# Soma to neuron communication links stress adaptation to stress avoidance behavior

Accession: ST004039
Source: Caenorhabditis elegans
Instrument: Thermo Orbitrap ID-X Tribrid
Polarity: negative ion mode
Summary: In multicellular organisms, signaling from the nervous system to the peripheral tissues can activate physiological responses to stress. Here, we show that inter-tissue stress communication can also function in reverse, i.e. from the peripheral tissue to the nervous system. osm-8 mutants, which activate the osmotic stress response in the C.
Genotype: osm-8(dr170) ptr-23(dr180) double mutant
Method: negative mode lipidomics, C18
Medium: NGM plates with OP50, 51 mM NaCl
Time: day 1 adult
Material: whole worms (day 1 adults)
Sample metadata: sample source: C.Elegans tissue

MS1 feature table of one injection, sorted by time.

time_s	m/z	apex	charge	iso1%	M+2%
1181	766.6921	2.1e5	1	46	-
1181	968.7669	1.8e5	1	60	-
1181	583.5124	1.1e5	1	52	-
1183	798.7183	2.7e5	1	67	-
1183	277.1807	1.3e5	-	-	-
1183	283.2740	4.7e4	-	-	-
1184	493.4985	3.3e5	1	32	-
1184	1044.7985	8.1e4	1	68	-
1184	343.2486	4.9e4	-	-	-
1186	313.0783	2.7e5	-	-	-
1186	737.6294	1.5e5	1	63	-
1186	389.2911	9.9e4	-	-	-
1186	1020.7983	9.9e4	1	73	-
1186	943.7593	7.2e4	1	72	-
1186	933.7749	6.5e4	-	-	-
1186	946.6762	5.6e4	-	-	-
1186	309.2797	4.7e4	-	-	-
1187	465.3070	4.1e5	-	-	-
1187	950.4307	3.4e5	1	55	-
1187	754.6922	3.3e5	1	51	19
1187	311.2954	1.1e5	-	-	-
1187	1090.8020	5.3e4	-	-	-
1187	413.2905	5.0e4	-	-	-
1190	870.6943	1.3e5	1	53	-
1190	994.8179	1.3e5	1	66	25
1190	1032.7983	7.1e4	1	82	-
1192	595.5418	4.6e4	-	-	-
1194	957.7733	5.6e4	-	-	-
1195	313.0783	3.0e5	-	-	-
1195	1006.8191	1.2e5	1	52	-
1195	959.7905	9.9e4	1	58	-
1195	931.7591	5.3e4	-	-	-
1197	996.7983	3.3e5	1	58	25
1197	798.7184	2.2e5	-	-	-
1197	283.2540	5.4e4	-	-	-
1198	782.7236	1.4e5	-	-	-
1200	463.3277	1.1e5	-	-	-
1200	1034.8143	8.6e4	1	67	-
1200	283.2560	6.9e4	-	-	-
1200	777.5907	4.4e4	-	-	-
